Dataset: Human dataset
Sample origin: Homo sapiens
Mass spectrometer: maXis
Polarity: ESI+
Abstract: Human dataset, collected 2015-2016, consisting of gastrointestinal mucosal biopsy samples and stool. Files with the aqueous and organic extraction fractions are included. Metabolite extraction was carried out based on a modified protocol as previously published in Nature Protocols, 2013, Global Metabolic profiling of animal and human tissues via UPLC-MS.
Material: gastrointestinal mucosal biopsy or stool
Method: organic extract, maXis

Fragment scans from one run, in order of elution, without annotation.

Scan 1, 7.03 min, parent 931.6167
m/z | Abund
466.311 | 1000
294.304 | 247
467.315 | 214
312.314 | 136
448.300 | 105
295.306 | 51
468.315 | 49
392.277 | 49
155.004 | 35
423.268 | 29
449.305 | 27
313.316 | 25

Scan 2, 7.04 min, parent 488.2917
m/z | Abund
445.252 | 1000
176.985 | 500
446.255 | 239
294.306 | 118
145.989 | 118
488.291 | 106
312.311 | 92
365.289 | 91
479.223 | 88
427.240 | 87
136.925 | 80
461.213 | 71
228.969 | 65
234.901 | 56
210.958 | 55
364.955 | 54
192.949 | 53
184.067 | 52
118.916 | 50
308.934 | 50
447.256 | 48
480.229 | 43
428.253 | 43
346.941 | 40
194.993 | 39
332.921 | 34
295.310 | 34
197.177 | 32
290.922 | 31
366.293 | 30
352.324 | 29
252.910 | 28
270.910 | 28
314.917 | 28
351.161 | 28
314.180 | 27

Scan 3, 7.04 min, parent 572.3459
m/z | Abund
513.274 | 1000
104.102 | 315
514.279 | 271
146.975 | 218
572.349 | 202
515.276 | 133
367.308 | 124
368.312 | 112
514.208 | 54
367.359 | 53
389.288 | 48
110.057 | 48
470.289 | 45
184.017 | 45
123.039 | 43
524.213 | 42
504.324 | 40
412.812 | 39
136.925 | 37
461.215 | 37
130.088 | 37
184.065 | 36
140.062 | 36
205.081 | 35
242.242 | 35
308.987 | 35
302.114 | 34
185.068 | 34
346.020 | 34
479.224 | 34
514.754 | 34
368.386 | 33
333.280 | 33
517.241 | 33
273.940 | 32
422.753 | 32

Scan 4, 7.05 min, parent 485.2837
m/z | Abund
445.251 | 1000
176.985 | 589
192.950 | 362
210.960 | 277
341.292 | 276
136.925 | 253
342.295 | 240
364.960 | 236
461.215 | 236
312.314 | 209
446.255 | 208
290.926 | 205
294.303 | 199
310.300 | 172
234.897 | 164
194.993 | 145
155.003 | 140
308.937 | 140
272.912 | 136
443.206 | 129
346.948 | 127
295.305 | 106
212.964 | 105
448.228 | 103
326.931 | 100
365.291 | 98
466.313 | 96
313.320 | 91
154.934 | 87
479.226 | 81
184.065 | 78
183.056 | 77
130.998 | 75
295.818 | 75
302.121 | 75
412.203 | 73

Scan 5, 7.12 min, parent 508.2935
m/z | Abund
184.055 | 1000
367.287 | 898
104.096 | 688
124.988 | 417
368.290 | 405
341.273 | 401
181.009 | 386
369.268 | 216
185.060 | 187
166.049 | 182
342.287 | 176
336.299 | 163
154.996 | 161
240.079 | 161
121.098 | 158
293.264 | 136
142.012 | 131
271.169 | 129
181.035 | 125
159.103 | 123
478.286 | 122
309.184 | 120
493.215 | 120
225.032 | 118
490.288 | 118
56.953 | 116
119.081 | 116
139.021 | 116
141.060 | 116
182.013 | 116
410.934 | 116
449.208 | 116
505.304 | 116
112.995 | 114
128.064 | 114
468.146 | 114

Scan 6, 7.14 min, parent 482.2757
m/z | Abund
341.271 | 1000
184.054 | 359
310.279 | 242
342.275 | 216
421.229 | 176
151.131 | 144
98.969 | 138
339.255 | 131
176.944 | 128
305.995 | 123
190.990 | 119
218.054 | 117
210.911 | 115
201.027 | 109
313.245 | 109
159.017 | 107
455.231 | 107
142.008 | 106
175.061 | 104
239.006 | 104
427.079 | 104
95.072 | 103
163.055 | 103
243.032 | 103
267.241 | 103
198.028 | 101
349.098 | 101
445.257 | 101
163.009 | 99
167.023 | 98
187.817 | 98
480.122 | 98
129.093 | 96
257.052 | 96
334.135 | 96
453.101 | 96

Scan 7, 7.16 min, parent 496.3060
m/z | Abund
355.297 | 1000
184.061 | 442
324.303 | 172
356.296 | 162
216.050 | 81
111.106 | 74
137.123 | 74
163.000 | 68
357.206 | 65
478.291 | 65
192.174 | 61
150.937 | 58
198.039 | 58
112.995 | 57
173.011 | 57
357.305 | 57
355.942 | 55
154.999 | 53
185.074 | 53
269.190 | 53
277.206 | 53
103.068 | 52
166.993 | 52
122.061 | 52
460.069 | 51
140.029 | 50
280.962 | 50
413.297 | 50
151.107 | 49
154.009 | 49
376.227 | 49
166.055 | 48
259.950 | 48
477.211 | 48
136.916 | 47
173.084 | 47

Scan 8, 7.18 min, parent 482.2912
m/z | Abund
341.282 | 1000
342.282 | 345
184.059 | 254
310.291 | 251
154.999 | 239
295.171 | 121
182.020 | 111
246.907 | 108
137.039 | 107
142.016 | 107
371.227 | 105
467.255 | 105
339.277 | 104
392.067 | 97
201.042 | 95
383.308 | 94
64.096 | 92
388.176 | 92
165.156 | 91
142.069 | 89
253.234 | 89
379.213 | 87
465.298 | 87
258.903 | 85
287.079 | 85
311.300 | 85
98.975 | 84
103.068 | 84
185.060 | 84
310.334 | 84
191.169 | 82
247.226 | 82
287.008 | 82
199.091 | 81
142.166 | 80
293.193 | 80

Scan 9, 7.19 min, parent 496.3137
m/z | Abund
355.301 | 1000
324.307 | 248
356.303 | 223
184.064 | 186
109.093 | 61
155.000 | 57
104.100 | 56
339.200 | 55
216.050 | 55
173.008 | 49
325.315 | 49
98.977 | 48
127.143 | 41
123.107 | 40
321.194 | 40
356.364 | 37
356.056 | 36
367.195 | 36
324.235 | 35
148.896 | 34
259.111 | 34
435.262 | 34
487.841 | 34
103.914 | 33
198.122 | 33
277.101 | 33
429.065 | 33
475.195 | 33
250.899 | 32
400.349 | 32
186.051 | 31
301.219 | 31
216.073 | 31
293.190 | 31
185.000 | 30
390.987 | 30

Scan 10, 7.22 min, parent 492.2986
m/z | Abund
320.302 | 1000
321.305 | 368
338.308 | 365
492.302 | 171
339.314 | 158
418.269 | 130
355.286 | 122
184.059 | 121
324.290 | 104
474.284 | 65
340.197 | 63
413.502 | 59
154.995 | 55
389.178 | 54
227.101 | 52
338.377 | 51
142.016 | 50
215.117 | 50
95.074 | 49
156.950 | 49
142.984 | 47
147.067 | 47
175.065 | 47
98.974 | 46
140.055 | 46
173.003 | 45
328.908 | 45
142.068 | 45
479.182 | 45
124.992 | 44
69.930 | 43
115.061 | 43
242.037 | 43
326.921 | 43
353.239 | 43
372.154 | 43

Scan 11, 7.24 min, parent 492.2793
m/z | Abund
320.289 | 1000
338.296 | 329
321.292 | 197
492.277 | 194
339.302 | 107
154.988 | 104
474.274 | 82
418.253 | 80
322.295 | 56
109.085 | 47
184.050 | 42
419.258 | 39
475.277 | 39
478.270 | 36
198.023 | 34
137.114 | 29
210.998 | 28
184.205 | 26
188.978 | 26
478.302 | 26
140.130 | 25
339.244 | 25
121.087 | 25
174.868 | 25
174.992 | 24
205.128 | 24
195.137 | 24
111.106 | 23
319.869 | 23
450.255 | 23
123.065 | 23
142.007 | 23
123.100 | 22
138.119 | 22
95.072 | 22
98.972 | 22

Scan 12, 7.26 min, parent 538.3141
m/z | Abund
184.048 | 1000
104.093 | 157
538.315 | 145
520.306 | 75
185.051 | 71
124.981 | 57
355.271 | 32
461.238 | 30
258.078 | 29
394.292 | 28
105.098 | 24
225.005 | 23
205.133 | 23
131.070 | 23
205.068 | 22
416.777 | 22
175.218 | 21
291.180 | 21

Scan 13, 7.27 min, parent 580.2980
m/z | Abund
392.249 | 1000
189.054 | 932
439.295 | 682
294.282 | 574
115.025 | 369
440.294 | 326
251.003 | 294
295.284 | 239
301.105 | 211
154.992 | 206
171.046 | 178
209.000 | 176
307.265 | 169
184.052 | 143
393.248 | 142
269.012 | 140
135.105 | 126
190.059 | 115
98.972 | 111
140.057 | 110
267.244 | 100
268.247 | 100
111.102 | 99
173.057 | 96
426.447 | 91
339.194 | 89
142.071 | 87
266.273 | 83
261.235 | 81
95.078 | 80
393.294 | 80
124.059 | 79
441.300 | 77
150.047 | 76
109.086 | 75
289.754 | 75

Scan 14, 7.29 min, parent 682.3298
m/z | Abund
184.053 | 1000
497.328 | 907
499.285 | 621
623.261 | 334
498.333 | 258
341.267 | 246
157.068 | 245
111.069 | 225
158.074 | 216
498.252 | 196
146.966 | 195
354.261 | 193
500.282 | 168
244.088 | 166
98.984 | 145
299.224 | 140
581.800 | 138
504.293 | 135
281.218 | 133
497.410 | 131
238.954 | 126
421.218 | 126
139.059 | 125
679.229 | 123
250.112 | 121
250.165 | 121
249.110 | 116
573.274 | 116
185.053 | 115
468.405 | 115
523.345 | 115
371.210 | 113
552.347 | 113
136.002 | 112
239.987 | 112
213.096 | 110

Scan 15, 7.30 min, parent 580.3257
m/z | Abund
439.315 | 1000
189.064 | 717
392.267 | 468
294.297 | 401
115.031 | 253
393.275 | 218
440.319 | 218
184.062 | 135
251.019 | 123
310.296 | 103
155.001 | 102
173.070 | 95
342.286 | 94
395.296 | 91
441.326 | 91
95.079 | 80
267.250 | 77
295.301 | 76
142.077 | 72
109.096 | 67
123.107 | 67
301.119 | 67
341.284 | 67
269.023 | 66
209.007 | 61
307.276 | 59
249.241 | 56
99.040 | 55
560.419 | 53
189.107 | 51
171.052 | 49
190.064 | 47
185.071 | 44
121.142 | 43
339.202 | 43
97.058 | 42

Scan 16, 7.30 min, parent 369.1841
m/z | Abund
119.077 | 1000
135.072 | 157
133.056 | 127
120.080 | 103
91.045 | 77
159.104 | 69
145.091 | 60
105.065 | 57
107.076 | 55
109.094 | 53
137.084 | 53
328.217 | 52
327.205 | 47
157.009 | 46
201.125 | 43
352.346 | 38
89.906 | 37
297.973 | 37
150.052 | 36
108.088 | 33
329.224 | 33
187.133 | 33
117.059 | 32
178.097 | 30
116.977 | 30
136.964 | 30
127.984 | 29
124.958 | 29
180.944 | 29
187.100 | 29
188.891 | 29
279.154 | 29
136.073 | 28
171.117 | 28
175.005 | 28
329.945 | 28

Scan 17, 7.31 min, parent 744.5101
m/z | Abund
603.498 | 1000
184.062 | 707
604.503 | 437
266.271 | 105
506.354 | 92
605.506 | 87
606.513 | 79
339.266 | 77
185.067 | 73
306.261 | 69
149.121 | 64
308.273 | 63
153.116 | 63
265.241 | 60
486.293 | 58
504.308 | 58
185.088 | 56
373.185 | 56
341.279 | 54
343.194 | 53
459.113 | 52
554.389 | 52
478.315 | 49
602.493 | 49
507.359 | 48
601.326 | 48
369.925 | 47
125.018 | 46
618.260 | 46
626.123 | 46
110.069 | 45
113.052 | 45
137.121 | 45
144.057 | 45
151.140 | 45
264.150 | 45

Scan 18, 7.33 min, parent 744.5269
m/z | Abund
184.065 | 1000
603.512 | 934
604.513 | 720
601.488 | 185
109.095 | 170
339.274 | 141
605.517 | 118
135.112 | 111
185.065 | 109
265.239 | 106
341.289 | 104
308.274 | 88
379.255 | 82
95.081 | 78
337.261 | 71
48.060 | 69
359.170 | 68
306.267 | 68
455.350 | 65
375.232 | 64
506.467 | 63
153.122 | 61
573.971 | 61
606.512 | 60
310.161 | 59
97.098 | 57
121.099 | 57
459.203 | 57
603.582 | 57
209.138 | 54
63.037 | 53
231.051 | 53
243.196 | 53
441.525 | 53
603.818 | 53
347.009 | 51

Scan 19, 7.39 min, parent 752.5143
m/z | Abund
184.061 | 1000
361.252 | 605
203.166 | 288
307.279 | 199
491.342 | 193
392.271 | 191
185.064 | 190
269.209 | 141
611.512 | 140
294.295 | 121
750.473 | 121
270.218 | 112
453.260 | 106
362.256 | 105
492.351 | 104
613.514 | 100
157.091 | 99
163.130 | 99
234.220 | 97
677.270 | 96
586.600 | 95
217.102 | 91
136.069 | 89
184.113 | 87
306.077 | 87
302.226 | 86
451.213 | 86
453.326 | 86
129.048 | 85
187.049 | 85
337.259 | 85
222.071 | 84
495.844 | 84
316.072 | 82
334.196 | 82
614.613 | 82

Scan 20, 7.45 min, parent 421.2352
m/z | Abund
154.995 | 1000
369.160 | 865
339.191 | 597
351.154 | 565
184.055 | 553
163.001 | 457
269.081 | 353
370.166 | 353
251.073 | 345
321.187 | 292
153.028 | 283
299.098 | 266
353.155 | 266
419.220 | 263
333.144 | 251
240.078 | 244
295.171 | 239
331.188 | 234
98.975 | 222
337.170 | 215
349.182 | 205
359.017 | 200
313.174 | 193
371.159 | 193
59.997 | 172
156.003 | 169
270.085 | 169
387.170 | 167
213.074 | 164
247.121 | 164
245.062 | 162
255.074 | 162
199.006 | 159
183.017 | 155
256.747 | 155
181.007 | 152

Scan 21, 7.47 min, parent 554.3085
m/z | Abund
369.312 | 1000
370.315 | 183
154.999 | 144
382.306 | 136
173.009 | 113
98.977 | 66
449.272 | 57
295.279 | 42
313.292 | 37
106.042 | 33
260.035 | 29
478.304 | 28
383.307 | 27
277.271 | 26
184.060 | 25
371.312 | 25
450.274 | 22

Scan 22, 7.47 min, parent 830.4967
m/z | Abund
647.443 | 1000
184.061 | 850
771.427 | 784
830.495 | 589
772.431 | 379
648.446 | 279
146.970 | 160
773.435 | 132
185.066 | 113
649.455 | 91
390.251 | 57
209.017 | 52
339.269 | 50
131.074 | 49
315.169 | 49
530.219 | 48
201.077 | 47
814.511 | 47
415.195 | 45
341.278 | 44
184.097 | 43
647.650 | 43
651.468 | 42
138.055 | 41
367.267 | 40
495.296 | 40
345.187 | 39
645.476 | 38
672.382 | 38
151.097 | 37
648.513 | 37
293.197 | 36
402.945 | 36
109.053 | 36
271.022 | 36
331.260 | 36

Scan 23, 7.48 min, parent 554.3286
m/z | Abund
369.325 | 1000
370.327 | 260
155.004 | 200
382.319 | 144
173.015 | 125
98.980 | 56
449.287 | 49
371.330 | 42
295.290 | 39
109.097 | 39
383.321 | 32
260.043 | 28

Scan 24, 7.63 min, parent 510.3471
m/z | Abund
369.330 | 1000
370.332 | 323
338.336 | 155
155.008 | 86
169.022 | 53
371.335 | 53
339.338 | 51
216.060 | 50
341.302 | 46
109.098 | 29
173.018 | 27
142.022 | 27
295.295 | 22
449.300 | 22
124.011 | 21
184.070 | 21

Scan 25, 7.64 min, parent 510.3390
m/z | Abund
369.324 | 1000
370.327 | 298
338.330 | 245
155.006 | 62
371.328 | 49
339.332 | 46
216.056 | 44
173.015 | 43
341.293 | 35
123.112 | 29
109.096 | 26
95.082 | 25
169.021 | 24
198.045 | 24
97.096 | 23
112.995 | 21

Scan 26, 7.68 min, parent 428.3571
m/z | Abund
428.359 | 1000
369.285 | 476
184.068 | 334
144.095 | 325
163.005 | 190
109.098 | 180
370.293 | 156
95.083 | 141
124.991 | 141
317.183 | 141
251.069 | 132
133.066 | 129
160.041 | 129
419.257 | 127
174.988 | 124
175.114 | 122
237.164 | 122
328.872 | 122
173.987 | 120
167.013 | 119
210.921 | 117
264.073 | 117
228.932 | 115
135.079 | 114
139.096 | 114
398.076 | 112
146.986 | 110
148.075 | 110
295.183 | 110
221.061 | 108
239.042 | 108
298.004 | 108
306.133 | 108
93.064 | 107
121.083 | 107
170.985 | 107

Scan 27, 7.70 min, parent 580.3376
m/z | Abund
395.336 | 1000
396.339 | 310
173.013 | 211
155.003 | 199
408.329 | 199
321.301 | 116
98.979 | 87
409.334 | 60
109.096 | 47
106.044 | 47
303.292 | 40
475.299 | 39
123.109 | 38
322.303 | 35
397.346 | 28
174.019 | 28
260.043 | 26
377.325 | 25
304.293 | 22
95.079 | 22
121.095 | 21

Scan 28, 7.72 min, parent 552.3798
m/z | Abund
184.065 | 1000
552.380 | 356
104.102 | 268
185.069 | 95
124.994 | 73
369.321 | 72
534.367 | 62
258.099 | 49
285.943 | 35
370.330 | 32
186.071 | 30
475.302 | 29
155.002 | 25
210.923 | 25
242.948 | 25
116.975 | 23
229.917 | 22
535.373 | 22
212.915 | 21
181.018 | 21
339.199 | 20
163.009 | 20

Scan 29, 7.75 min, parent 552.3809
m/z | Abund
184.066 | 1000
104.103 | 231
552.381 | 226
124.993 | 93
369.323 | 90
534.371 | 76
185.068 | 53
285.943 | 48
166.053 | 41
105.104 | 33
169.018 | 30
229.914 | 29
220.946 | 28
370.327 | 26
511.197 | 26
260.955 | 25
495.217 | 23
237.026 | 22
242.946 | 21
295.285 | 20

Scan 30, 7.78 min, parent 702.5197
m/z | Abund
184.066 | 1000
339.276 | 270
313.263 | 197
340.282 | 137
185.069 | 127
364.248 | 123
265.243 | 91
314.266 | 81
279.260 | 77
390.262 | 67
341.286 | 65
563.523 | 62
561.502 | 60
266.272 | 47
219.094 | 46
179.077 | 45
702.519 | 43
223.132 | 40
124.997 | 38
322.255 | 38
366.951 | 38
286.136 | 38
520.459 | 37
99.032 | 37
266.245 | 37
121.096 | 36
176.060 | 36
360.291 | 36
365.312 | 36
368.132 | 36
699.432 | 36
220.925 | 35
284.199 | 35
419.240 | 35
120.077 | 34
123.109 | 34

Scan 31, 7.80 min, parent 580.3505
m/z | Abund
395.346 | 1000
396.345 | 261
184.069 | 194
155.008 | 158
409.346 | 145
173.018 | 136
321.309 | 126
163.145 | 121
408.337 | 119
98.981 | 114
109.099 | 83
580.345 | 81
362.335 | 81
185.074 | 78
106.046 | 76
142.118 | 75
459.201 | 69
339.284 | 62
322.307 | 61
439.338 | 60
475.309 | 58
122.150 | 55
490.343 | 53
341.969 | 53
290.061 | 52
491.285 | 51
395.400 | 49
187.093 | 48
332.004 | 48
204.941 | 48
215.092 | 48
397.353 | 48
102.895 | 46
252.154 | 46
264.304 | 46
310.215 | 45

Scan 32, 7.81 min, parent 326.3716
m/z | Abund
326.372 | 1000
186.219 | 242
243.890 | 47
184.205 | 35
187.221 | 35
240.089 | 31
171.022 | 29
100.953 | 28
209.186 | 28
116.935 | 28
136.929 | 28
232.954 | 27
239.138 | 25
321.045 | 25
156.882 | 24
227.118 | 24
234.099 | 24
121.094 | 24
321.312 | 24
323.973 | 24
223.127 | 23
215.896 | 23
95.083 | 22
161.123 | 22
220.861 | 22
237.108 | 22
246.152 | 22
268.037 | 22
117.064 | 21
213.126 | 21
231.866 | 21
312.927 | 21
149.178 | 21
184.062 | 20
222.080 | 20
185.206 | 19

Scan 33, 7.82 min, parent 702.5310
m/z | Abund
184.069 | 1000
339.281 | 273
313.267 | 152
314.272 | 105
185.072 | 96
364.253 | 77
124.996 | 71
340.288 | 53
279.262 | 49
280.263 | 48
564.534 | 48
266.278 | 45
311.253 | 42
561.511 | 42
151.144 | 38
265.252 | 38
205.123 | 37
388.195 | 34
562.514 | 34
615.369 | 34
493.495 | 33
127.144 | 33
186.088 | 33
403.265 | 33
360.335 | 32
550.269 | 32
95.083 | 32
342.024 | 32
292.291 | 31
123.050 | 31
125.094 | 31
175.081 | 31
207.994 | 31
336.164 | 31
350.260 | 31
700.435 | 31

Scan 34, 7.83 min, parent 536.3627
m/z | Abund
395.345 | 1000
396.350 | 375
364.352 | 286
321.309 | 109
155.006 | 97
216.060 | 91
98.982 | 67
397.350 | 61
303.300 | 56
365.354 | 56
377.332 | 56
123.114 | 35
135.112 | 35
111.112 | 34
173.016 | 31
179.173 | 31
95.083 | 29
142.032 | 28
279.225 | 27
153.164 | 27
398.347 | 26
478.308 | 26
163.145 | 26
298.027 | 25
97.099 | 25
177.088 | 25
251.230 | 25
184.071 | 24
229.027 | 24
322.306 | 24
149.125 | 23
121.100 | 23
198.046 | 23
446.240 | 23
116.078 | 23
434.264 | 22

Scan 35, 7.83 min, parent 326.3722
m/z | Abund
326.373 | 1000
186.217 | 503
187.222 | 81
184.201 | 59
133.063 | 33
220.873 | 31
232.857 | 30
184.225 | 29
212.044 | 29
185.914 | 28
110.101 | 27
141.056 | 27
193.954 | 27
164.154 | 26
114.093 | 25
95.083 | 25
140.064 | 25
310.288 | 25
223.201 | 24
164.953 | 23
242.873 | 23
135.111 | 23
251.920 | 22
184.159 | 22
125.856 | 22
157.029 | 22
191.050 | 22
153.127 | 21
147.076 | 21
158.091 | 21
161.964 | 21
202.869 | 20
210.960 | 20
217.944 | 20
133.982 | 20
156.879 | 20

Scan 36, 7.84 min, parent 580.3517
m/z | Abund
395.344 | 1000
396.346 | 438
155.007 | 298
173.017 | 225
98.985 | 139
321.311 | 138
184.068 | 137
408.341 | 119
580.346 | 117
439.328 | 98
95.083 | 93
577.503 | 90
242.035 | 89
109.099 | 86
397.351 | 83
303.041 | 81
322.325 | 79
302.156 | 74
436.782 | 74
257.246 | 73
174.088 | 72
228.086 | 71
143.865 | 70
307.295 | 68
149.133 | 66
409.353 | 66
142.122 | 65
224.981 | 65
171.946 | 64
196.030 | 64
124.994 | 63
234.971 | 62
475.314 | 62
478.312 | 62
247.983 | 61
259.934 | 61

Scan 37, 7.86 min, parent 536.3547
m/z | Abund
395.340 | 1000
364.345 | 186
396.341 | 181
321.305 | 85
321.203 | 66
98.980 | 58
179.144 | 57
343.188 | 53
397.347 | 50
198.044 | 48
173.014 | 48
365.348 | 48
506.342 | 46
191.176 | 46
429.277 | 44
320.323 | 43
504.330 | 42
533.408 | 41
303.298 | 40
263.858 | 38
497.347 | 36
310.203 | 35
339.213 | 35
395.274 | 35
534.417 | 34
179.078 | 34
345.186 | 34
225.046 | 33
455.083 | 33
491.230 | 33
163.153 | 32
239.123 | 32
355.082 | 32
454.796 | 32
261.998 | 32
322.309 | 32

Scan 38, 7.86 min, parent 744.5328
m/z | Abund
603.516 | 1000
184.067 | 711
604.520 | 484
605.520 | 170
135.112 | 163
265.243 | 112
341.298 | 102
339.282 | 86
526.683 | 85
504.336 | 82
266.247 | 71
97.059 | 70
340.283 | 59
109.098 | 53
149.125 | 53
308.284 | 52
124.993 | 52
601.497 | 51
602.506 | 45
147.112 | 44
184.100 | 42
185.069 | 42
321.276 | 41
337.264 | 41
95.083 | 40
264.226 | 40
341.366 | 40
478.304 | 40
104.123 | 40
123.107 | 39
307.271 | 39
730.771 | 39
93.067 | 39
111.078 | 39
434.220 | 39
112.897 | 38

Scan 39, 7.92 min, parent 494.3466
m/z | Abund
322.337 | 1000
340.347 | 245
323.340 | 161
494.347 | 152
476.338 | 96
341.354 | 95
184.067 | 88
420.312 | 77
155.004 | 77
324.345 | 43
156.954 | 43
340.407 | 40
492.289 | 34
473.243 | 30
181.020 | 29
491.281 | 29
224.171 | 28
465.224 | 27
186.976 | 26
225.181 | 26
304.048 | 26
189.040 | 26
193.147 | 26
173.077 | 26
184.104 | 26
116.126 | 25
137.044 | 25
204.199 | 25
321.341 | 25
333.174 | 24
320.821 | 24
97.081 | 23
285.164 | 23
402.291 | 23
419.287 | 23
237.987 | 22

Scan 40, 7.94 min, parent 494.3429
m/z | Abund
322.335 | 1000
340.345 | 339
323.338 | 247
494.344 | 155
184.066 | 139
476.331 | 115
155.004 | 90
341.348 | 80
420.309 | 50
124.996 | 40
324.342 | 38
98.979 | 33
421.303 | 28
